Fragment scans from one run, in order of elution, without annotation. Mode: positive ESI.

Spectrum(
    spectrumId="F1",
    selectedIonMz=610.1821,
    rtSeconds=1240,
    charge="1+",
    data={
    355.070: 100,
    221.085: 30,
    285.010: 26,
    281.051: 19,
    299.062: 16,
    149.045: 15,
    400.985: 15,
    239.095: 11,
    415.037: 10,
    266.999: 7,
    418.995: 6,
    344.977: 4,
    147.066: 3,
    167.056: 2
}
)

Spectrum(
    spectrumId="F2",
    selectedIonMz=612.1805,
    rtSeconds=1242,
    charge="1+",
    data={
    357.092: 100,
    355.100: 66,
    356.130: 54,
    579.163: 9,
    373.108: 5,
    281.078: 4,
    283.048: 4,
    221.077: 4,
    371.101: 3,
    595.293: 3,
    372.141: 3,
    282.043: 2,
    417.197: 2,
    594.614: 2
}
)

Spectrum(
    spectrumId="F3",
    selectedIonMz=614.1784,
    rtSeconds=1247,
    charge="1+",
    data={
    357.068: 100,
    359.066: 59,
    358.068: 47,
    287.007: 39,
    356.071: 35,
    221.085: 30,
    223.081: 28,
    149.045: 27,
    301.059: 24,
    285.010: 21,
    355.069: 20,
    283.048: 20,
    222.085: 18,
    402.982: 18
}
)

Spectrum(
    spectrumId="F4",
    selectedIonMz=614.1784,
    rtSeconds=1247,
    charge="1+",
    data={
    357.102: 100,
    359.092: 65,
    358.066: 44,
    356.115: 24,
    355.132: 20,
    581.245: 9,
    597.307: 8,
    373.212: 5,
    283.051: 5,
    223.137: 4,
    375.175: 4,
    372.222: 3,
    284.169: 2,
    374.160: 2
}
)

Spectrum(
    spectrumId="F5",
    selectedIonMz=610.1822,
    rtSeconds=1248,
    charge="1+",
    data={
    355.070: 100,
    221.084: 29,
    285.010: 25,
    281.051: 18,
    299.062: 17,
    149.045: 16,
    400.985: 15,
    239.095: 11,
    415.037: 10,
    266.999: 8,
    418.995: 6,
    344.977: 4,
    147.066: 2,
    167.055: 2
}
)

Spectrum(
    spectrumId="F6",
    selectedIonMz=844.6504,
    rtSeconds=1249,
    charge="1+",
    data={
    786.711: 100,
    785.638: 46,
    703.646: 40,
    784.630: 33,
    659.717: 21,
    504.413: 17,
    781.588: 10,
    661.578: 8,
    506.597: 7,
    478.348: 6,
    588.310: 5,
    505.505: 5,
    826.962: 4,
    783.766: 4
}
)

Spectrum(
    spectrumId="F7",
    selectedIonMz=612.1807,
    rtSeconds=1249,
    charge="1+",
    data={
    357.068: 100,
    355.070: 67,
    356.071: 52,
    221.084: 34,
    285.010: 25,
    149.045: 25,
    287.007: 19,
    402.983: 18,
    281.051: 17,
    239.095: 16,
    223.081: 15,
    283.049: 14,
    299.062: 13,
    286.010: 12
}
)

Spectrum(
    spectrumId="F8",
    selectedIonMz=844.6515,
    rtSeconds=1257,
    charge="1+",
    data={
    786.762: 100,
    659.683: 43,
    784.965: 13,
    703.706: 10,
    785.935: 9,
    658.600: 7,
    504.440: 5,
    692.709: 5,
    808.696: 5,
    806.746: 4,
    826.742: 4,
    702.207: 3,
    526.585: 3,
    827.975: 3
}
)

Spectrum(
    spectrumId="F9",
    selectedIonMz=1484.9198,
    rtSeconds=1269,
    data={
    1466.981: 100,
    1484.903: 47,
    1199.898: 23,
    1268.382: 19,
    1442.323: 15,
    973.629: 14,
    1013.656: 13,
    1101.750: 12,
    1349.925: 12,
    1399.810: 12,
    871.644: 12,
    1403.127: 11,
    643.353: 10,
    794.696: 10
}
)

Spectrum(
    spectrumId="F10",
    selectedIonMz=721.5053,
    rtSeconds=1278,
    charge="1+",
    data={
    703.542: 100,
    580.645: 97,
    597.540: 82,
    184.170: 81,
    661.471: 56,
    663.518: 55,
    591.583: 51,
    702.870: 49,
    704.509: 45,
    545.474: 36,
    375.145: 29,
    574.593: 29,
    533.356: 28,
    531.466: 28
}
)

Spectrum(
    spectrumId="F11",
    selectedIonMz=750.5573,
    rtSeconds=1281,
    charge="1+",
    data={
    184.055: 100,
    625.509: 29,
    185.059: 20,
    651.590: 20,
    626.584: 19,
    663.497: 14,
    652.634: 6,
    186.012: 4,
    732.638: 3,
    364.335: 2,
    731.531: 2
}
)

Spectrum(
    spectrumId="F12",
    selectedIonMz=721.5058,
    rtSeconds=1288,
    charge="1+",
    data={
    184.073: 100,
    185.077: 37,
    186.078: 17,
    506.350: 8,
    490.025: 7,
    151.083: 7,
    688.407: 7,
    309.904: 7,
    581.680: 7,
    247.072: 7,
    351.165: 7,
    282.150: 6
}
)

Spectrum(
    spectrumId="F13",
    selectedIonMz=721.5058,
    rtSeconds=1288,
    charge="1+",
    data={
    184.081: 100,
    580.620: 38,
    703.685: 29,
    578.599: 21,
    661.490: 19,
    283.257: 16,
    663.667: 16,
    591.705: 14,
    691.798: 12,
    185.078: 11,
    186.174: 11,
    574.542: 11,
    621.508: 11,
    704.403: 10
}
)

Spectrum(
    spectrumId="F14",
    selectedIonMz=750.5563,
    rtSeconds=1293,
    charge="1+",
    data={
    184.062: 100,
    625.585: 31,
    626.638: 30,
    185.147: 20,
    651.674: 18,
    732.630: 16,
    652.717: 15,
    731.858: 10,
    689.843: 8,
    663.421: 8,
    707.614: 7,
    706.657: 5,
    733.622: 5,
    493.362: 5
}
)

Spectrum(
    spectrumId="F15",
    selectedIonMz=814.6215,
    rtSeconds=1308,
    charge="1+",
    data={
    184.052: 100,
    185.056: 18,
    186.033: 3
}
)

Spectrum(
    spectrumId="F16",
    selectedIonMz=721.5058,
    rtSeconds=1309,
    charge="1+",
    data={
    184.041: 100,
    703.675: 14,
    591.408: 12,
    661.479: 10,
    185.065: 9,
    703.012: 7,
    663.506: 7,
    607.471: 6,
    574.611: 6,
    475.322: 4,
    686.529: 4,
    464.504: 4,
    477.295: 3,
    593.513: 3
}
)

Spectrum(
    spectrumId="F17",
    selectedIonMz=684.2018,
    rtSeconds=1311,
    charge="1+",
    data={
    359.029: 100,
    341.018: 99,
    355.071: 78,
    221.085: 50,
    429.089: 45,
    225.043: 35,
    149.045: 34,
    285.010: 23,
    281.051: 19,
    239.095: 18,
    400.985: 17,
    299.062: 17,
    475.004: 8,
    223.064: 8
}
)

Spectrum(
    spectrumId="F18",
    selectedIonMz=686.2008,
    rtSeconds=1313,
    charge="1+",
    data={
    359.029: 100,
    343.016: 94,
    341.018: 94,
    361.027: 93,
    221.085: 76,
    149.045: 71,
    357.068: 65,
    355.071: 63,
    342.019: 62,
    360.029: 61,
    225.044: 54,
    431.088: 43,
    356.071: 42,
    285.010: 33
}
)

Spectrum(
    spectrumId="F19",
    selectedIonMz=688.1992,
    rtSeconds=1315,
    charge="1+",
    data={
    361.027: 100,
    343.016: 94,
    357.068: 67,
    149.045: 50,
    221.084: 49,
    362.027: 46,
    344.016: 41,
    363.024: 41,
    342.018: 40,
    223.080: 40,
    360.029: 38,
    431.088: 38,
    359.033: 36,
    345.014: 34
}
)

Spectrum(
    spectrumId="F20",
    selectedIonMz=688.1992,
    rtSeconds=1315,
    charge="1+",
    data={
    431.110: 100,
    433.117: 80,
    432.136: 57,
    430.167: 25,
    357.094: 19,
    429.136: 15,
    343.022: 13,
    359.090: 13,
    358.093: 9,
    356.095: 9,
    343.997: 7,
    345.049: 7,
    342.051: 7,
    355.172: 5
}
)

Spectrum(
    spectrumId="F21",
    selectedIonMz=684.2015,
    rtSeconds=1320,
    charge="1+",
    data={
    341.018: 100,
    359.029: 100,
    355.070: 73,
    221.085: 47,
    429.089: 41,
    149.045: 35,
    225.043: 33,
    285.010: 23,
    239.095: 18,
    281.051: 17,
    400.985: 17,
    299.062: 16,
    266.999: 7,
    223.064: 7
}
)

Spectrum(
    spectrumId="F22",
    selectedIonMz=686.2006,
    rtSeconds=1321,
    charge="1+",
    data={
    343.015: 100,
    361.026: 98,
    341.018: 86,
    359.028: 83,
    149.045: 74,
    221.084: 73,
    357.068: 67,
    355.070: 60,
    225.043: 52,
    360.029: 46,
    342.018: 44,
    431.085: 40,
    356.072: 34,
    285.010: 31
}
)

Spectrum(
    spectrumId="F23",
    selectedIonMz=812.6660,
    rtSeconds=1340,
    data={
    752.674: 100,
    184.110: 82,
    753.563: 26,
    628.636: 17,
    751.909: 13,
    793.779: 11,
    794.757: 8,
    629.627: 6,
    185.058: 4,
    627.651: 4
}
)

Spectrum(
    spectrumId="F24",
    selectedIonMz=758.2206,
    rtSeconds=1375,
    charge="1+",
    data={
    281.051: 100,
    299.062: 90,
    149.045: 70,
    341.018: 68,
    359.029: 64,
    415.037: 64,
    355.070: 51,
    221.084: 50,
    225.043: 34,
    344.977: 21,
    239.095: 19,
    429.089: 19,
    285.010: 16,
    147.066: 12
}
)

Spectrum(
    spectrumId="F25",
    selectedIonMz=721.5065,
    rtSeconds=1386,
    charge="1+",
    data={
    703.584: 100,
    661.455: 51,
    591.359: 40,
    465.374: 24,
    663.373: 23,
    685.547: 22,
    704.552: 20,
    574.703: 20,
    464.408: 17,
    702.882: 15,
    607.230: 14,
    657.366: 14,
    531.418: 13,
    658.608: 13
}
)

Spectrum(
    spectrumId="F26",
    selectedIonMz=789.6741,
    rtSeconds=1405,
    data={
    184.048: 100,
    770.767: 18,
    185.007: 17,
    771.833: 6,
    186.050: 2
}
)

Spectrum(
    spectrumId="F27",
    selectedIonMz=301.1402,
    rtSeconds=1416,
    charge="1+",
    data={
    283.069: 100,
    301.144: 67,
    241.250: 64,
    284.091: 55,
    259.279: 43,
    245.218: 33,
    189.149: 33,
    178.960: 25,
    97.131: 22,
    213.168: 21,
    181.158: 20,
    255.284: 20,
    175.154: 19,
    141.084: 12
}
)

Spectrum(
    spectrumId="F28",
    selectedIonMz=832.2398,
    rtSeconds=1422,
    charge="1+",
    data={
    355.070: 100,
    221.085: 43,
    281.051: 42,
    299.062: 38,
    149.045: 32,
    184.074: 25,
    415.037: 24,
    285.010: 23,
    359.029: 22,
    341.018: 21,
    225.043: 18,
    239.095: 16,
    400.985: 12,
    344.977: 8
}
)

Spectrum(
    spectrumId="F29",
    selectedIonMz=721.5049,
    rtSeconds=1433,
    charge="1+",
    data={
    703.566: 100,
    685.571: 83,
    661.506: 79,
    591.528: 52,
    702.829: 45,
    704.584: 35,
    663.439: 31,
    465.457: 27,
    633.154: 26,
    535.310: 21,
    533.376: 20,
    574.541: 20,
    479.349: 20,
    662.687: 19
}
)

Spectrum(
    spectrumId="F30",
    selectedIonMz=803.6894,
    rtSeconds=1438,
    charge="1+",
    data={
    184.083: 100,
    784.831: 18,
    185.055: 16,
    785.840: 8,
    186.073: 3
}
)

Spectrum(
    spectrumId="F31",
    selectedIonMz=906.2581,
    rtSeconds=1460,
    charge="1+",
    data={
    355.070: 100,
    341.018: 67,
    359.029: 66,
    221.084: 65,
    149.045: 42,
    299.062: 41,
    225.043: 39,
    281.051: 39,
    429.089: 33,
    285.010: 29,
    239.095: 25,
    415.037: 19,
    400.985: 17,
    184.073: 10
}
)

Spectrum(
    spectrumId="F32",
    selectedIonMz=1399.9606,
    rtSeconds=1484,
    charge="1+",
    data={
    565.169: 100,
    847.541: 90,
    851.605: 78,
    850.530: 76,
    807.448: 62,
    853.607: 58,
    823.643: 55,
    819.584: 55,
    822.584: 50,
    852.575: 45,
    1381.354: 40,
    865.526: 37,
    825.548: 36,
    1339.898: 34
}
)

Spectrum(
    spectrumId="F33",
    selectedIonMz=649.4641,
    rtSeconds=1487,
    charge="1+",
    data={
    649.467: 100,
    442.296: 20,
    441.293: 9,
    592.400: 6,
    348.181: 6,
    443.299: 5,
    347.178: 5,
    593.404: 3,
    386.233: 2,
    404.244: 2,
    147.117: 1,
    385.230: 1,
    403.240: 1,
    189.164: 1
}
)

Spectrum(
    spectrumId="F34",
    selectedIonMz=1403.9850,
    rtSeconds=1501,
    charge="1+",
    data={
    1386.242: 100,
    577.599: 45,
    1385.145: 45,
    828.429: 35,
    576.631: 28,
    575.220: 21,
    1055.180: 21,
    1346.613: 21,
    1367.281: 20,
    837.624: 20,
    1317.628: 19,
    1315.952: 19,
    1246.155: 18,
    829.199: 17
}
)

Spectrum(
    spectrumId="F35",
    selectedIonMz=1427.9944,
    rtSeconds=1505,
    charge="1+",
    data={
    851.534: 100,
    852.536: 68,
    850.543: 68,
    849.426: 37,
    576.530: 33,
    577.608: 27,
    853.589: 24,
    578.612: 17,
    575.536: 15,
    824.466: 14,
    879.638: 13,
    835.470: 12,
    880.631: 11,
    823.507: 10
}
)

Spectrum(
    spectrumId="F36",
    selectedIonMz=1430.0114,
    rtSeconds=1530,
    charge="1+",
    data={
    1413.140: 100,
    853.688: 98,
    1412.095: 92,
    854.518: 82,
    852.568: 52,
    851.611: 47,
    1414.160: 46,
    578.890: 45,
    1370.688: 44,
    577.555: 36,
    1345.939: 36,
    1372.437: 34,
    604.717: 34,
    1386.342: 34
}
)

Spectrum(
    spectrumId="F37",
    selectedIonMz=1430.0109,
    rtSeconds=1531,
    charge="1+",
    data={
    851.629: 100,
    852.596: 73,
    850.575: 58,
    853.556: 57,
    1412.097: 56,
    854.735: 44,
    578.598: 43,
    579.682: 35,
    577.624: 25,
    1369.892: 23,
    576.709: 21,
    1411.071: 16,
    849.672: 14,
    880.658: 14
}
)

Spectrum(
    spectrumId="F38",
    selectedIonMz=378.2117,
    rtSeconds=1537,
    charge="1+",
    data={
    360.270: 100,
    361.231: 87,
    99.089: 51,
    113.046: 32,
    115.063: 31,
    248.184: 26,
    141.133: 25,
    318.061: 24,
    343.178: 23,
    123.071: 22,
    157.129: 22,
    97.098: 21,
    342.314: 18,
    111.127: 18
}
)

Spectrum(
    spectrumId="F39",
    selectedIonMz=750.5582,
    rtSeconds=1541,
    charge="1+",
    data={
    432.367: 100,
    732.745: 71,
    507.434: 48,
    731.924: 47,
    479.447: 38,
    733.715: 32,
    690.631: 24,
    519.483: 22,
    620.515: 18,
    493.438: 16,
    692.578: 15,
    547.521: 15,
    494.368: 13,
    665.441: 13
}
)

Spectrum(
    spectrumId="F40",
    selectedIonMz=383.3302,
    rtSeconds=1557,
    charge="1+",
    data={
    365.264: 100,
    327.120: 25,
    247.234: 15,
    323.260: 14,
    157.101: 12,
    253.201: 11,
    295.227: 11,
    163.200: 10,
    239.094: 8,
    347.205: 7,
    107.143: 6,
    123.120: 6,
    213.137: 6,
    325.215: 5
}
)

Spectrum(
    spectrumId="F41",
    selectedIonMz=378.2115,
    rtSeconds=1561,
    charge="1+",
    data={
    360.282: 100,
    361.211: 60,
    318.228: 41,
    359.417: 35,
    99.132: 32,
    97.070: 30,
    115.084: 26,
    156.990: 25,
    343.211: 24,
    315.210: 23,
    248.160: 20,
    320.122: 19,
    123.163: 18,
    141.103: 18
}
)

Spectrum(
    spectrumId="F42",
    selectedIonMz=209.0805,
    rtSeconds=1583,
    data={
    149.054: 100,
    190.951: 84,
    167.037: 56,
    139.172: 5
}
)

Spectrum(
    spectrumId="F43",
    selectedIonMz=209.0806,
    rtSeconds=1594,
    data={
    148.982: 100,
    191.017: 84,
    167.003: 49,
    182.232: 7
}
)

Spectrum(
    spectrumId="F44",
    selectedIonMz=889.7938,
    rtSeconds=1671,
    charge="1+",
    data={
    872.921: 100,
    590.616: 41,
    564.594: 38,
    579.682: 37,
    565.600: 34,
    578.638: 25,
    566.665: 23,
    580.717: 22,
    589.686: 22,
    602.617: 21,
    576.762: 18,
    854.956: 17,
    871.947: 16,
    563.647: 16
}
)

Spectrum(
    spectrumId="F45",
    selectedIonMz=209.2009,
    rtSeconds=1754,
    data={
    149.029: 100,
    191.024: 88,
    167.025: 57,
    189.810: 3,
    139.149: 3
}
)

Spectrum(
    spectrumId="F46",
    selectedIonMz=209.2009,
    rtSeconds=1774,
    data={
    149.017: 100,
    191.055: 78,
    167.021: 58,
    189.857: 5,
    139.165: 4
}
)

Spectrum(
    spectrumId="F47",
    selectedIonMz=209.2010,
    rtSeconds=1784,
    data={
    149.052: 100,
    191.034: 86,
    167.019: 60
}
)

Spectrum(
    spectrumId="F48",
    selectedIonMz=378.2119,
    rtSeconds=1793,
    data={
    280.057: 100,
    262.047: 76,
    279.054: 52,
    261.043: 45,
    298.067: 15,
    236.067: 13,
    318.209: 12,
    360.268: 10,
    235.065: 9,
    97.064: 8,
    322.069: 7,
    318.020: 7,
    99.044: 6,
    254.081: 6
}
)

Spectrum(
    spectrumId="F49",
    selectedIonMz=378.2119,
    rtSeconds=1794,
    data={
    360.217: 100,
    115.075: 30,
    361.143: 30,
    98.977: 25,
    318.139: 24,
    101.069: 21,
    262.045: 17,
    97.060: 17,
    123.135: 16,
    290.257: 15,
    157.030: 15,
    293.128: 14,
    248.065: 12,
    342.289: 11
}
)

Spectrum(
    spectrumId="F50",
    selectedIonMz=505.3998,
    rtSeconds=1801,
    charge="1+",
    data={
    487.406: 100,
    445.220: 48,
    447.340: 40,
    488.294: 35,
    461.305: 20,
    417.378: 13,
    470.350: 12,
    329.251: 12,
    486.679: 12,
    469.394: 11,
    429.264: 11,
    431.252: 10,
    463.261: 9,
    391.202: 8
}
)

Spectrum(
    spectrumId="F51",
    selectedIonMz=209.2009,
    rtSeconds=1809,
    data={
    149.012: 100,
    191.008: 88,
    167.030: 46,
    182.177: 8,
    139.112: 4,
    189.861: 3
}
)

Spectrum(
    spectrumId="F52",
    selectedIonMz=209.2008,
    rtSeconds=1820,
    data={
    149.001: 100,
    191.019: 86,
    166.983: 52,
    182.130: 7
}
)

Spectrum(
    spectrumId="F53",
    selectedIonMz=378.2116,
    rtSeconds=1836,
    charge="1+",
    data={
    280.058: 100,
    262.048: 77,
    279.054: 52,
    261.044: 42,
    236.068: 28,
    235.064: 26,
    298.074: 14,
    297.066: 10,
    360.263: 10,
    113.060: 9,
    369.042: 8,
    211.894: 8,
    360.215: 8,
    271.963: 7
}
)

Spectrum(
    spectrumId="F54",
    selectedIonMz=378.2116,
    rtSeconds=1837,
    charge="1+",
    data={
    360.134: 100,
    361.172: 52,
    317.921: 42,
    320.256: 29,
    343.242: 26,
    113.111: 21,
    332.379: 19,
    293.056: 18,
    97.038: 18,
    115.079: 17,
    248.238: 16,
    141.043: 16,
    111.127: 14,
    262.230: 13
}
)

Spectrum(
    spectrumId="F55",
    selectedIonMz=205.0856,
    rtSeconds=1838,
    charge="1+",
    data={
    205.086: 100,
    163.111: 25,
    163.967: 23,
    159.117: 23,
    147.003: 21,
    121.100: 17,
    159.045: 15,
    157.134: 14,
    115.079: 13,
    123.074: 12
}
)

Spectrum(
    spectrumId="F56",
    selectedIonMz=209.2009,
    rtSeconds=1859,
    data={
    149.047: 100,
    191.038: 82,
    167.011: 50,
    139.113: 5,
    100.096: 3,
    153.181: 2
}
)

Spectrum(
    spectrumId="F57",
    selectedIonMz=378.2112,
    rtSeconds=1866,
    data={
    361.271: 100,
    359.781: 70,
    318.309: 58,
    99.091: 35,
    343.248: 34,
    320.319: 34,
    123.118: 28,
    97.117: 25,
    113.101: 24,
    248.187: 24,
    141.137: 22,
    157.187: 20,
    137.091: 19,
    334.171: 17
}
)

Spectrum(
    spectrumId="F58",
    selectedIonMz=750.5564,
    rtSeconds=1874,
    data={
    690.485: 100,
    732.670: 89,
    692.619: 66,
    733.479: 63,
    732.058: 52,
    479.361: 39,
    665.240: 39,
    691.654: 38,
    663.704: 30,
    662.425: 28,
    561.473: 26,
    603.608: 26,
    715.232: 23,
    689.773: 22
}
)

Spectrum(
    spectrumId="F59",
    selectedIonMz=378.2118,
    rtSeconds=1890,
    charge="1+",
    data={
    280.058: 100,
    262.047: 80,
    279.054: 62,
    261.043: 43,
    236.068: 28,
    235.064: 18,
    360.265: 9,
    298.068: 8,
    318.204: 6,
    360.115: 6,
    129.098: 5,
    107.986: 5
}
)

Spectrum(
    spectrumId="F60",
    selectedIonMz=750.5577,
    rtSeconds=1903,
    data={
    732.662: 100,
    690.454: 57,
    665.322: 46,
    692.381: 36,
    733.604: 32,
    731.690: 29,
    620.421: 24,
    689.726: 22,
    594.204: 20,
    707.751: 20,
    715.513: 19,
    464.301: 19,
    714.294: 19,
    691.446: 18
}
)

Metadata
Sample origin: Homo sapiens
Mass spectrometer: LTQ Orbitrap Velos
Sample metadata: method: lipidomics LC-MS/MS positive mode, LTQ Orbitrap Velos; extract: chloroform/methanol lipid phase (MPLEx); material: hepatocarcinoma cell line cells; time: 8 h; treatment: Ebola virus infection
Project: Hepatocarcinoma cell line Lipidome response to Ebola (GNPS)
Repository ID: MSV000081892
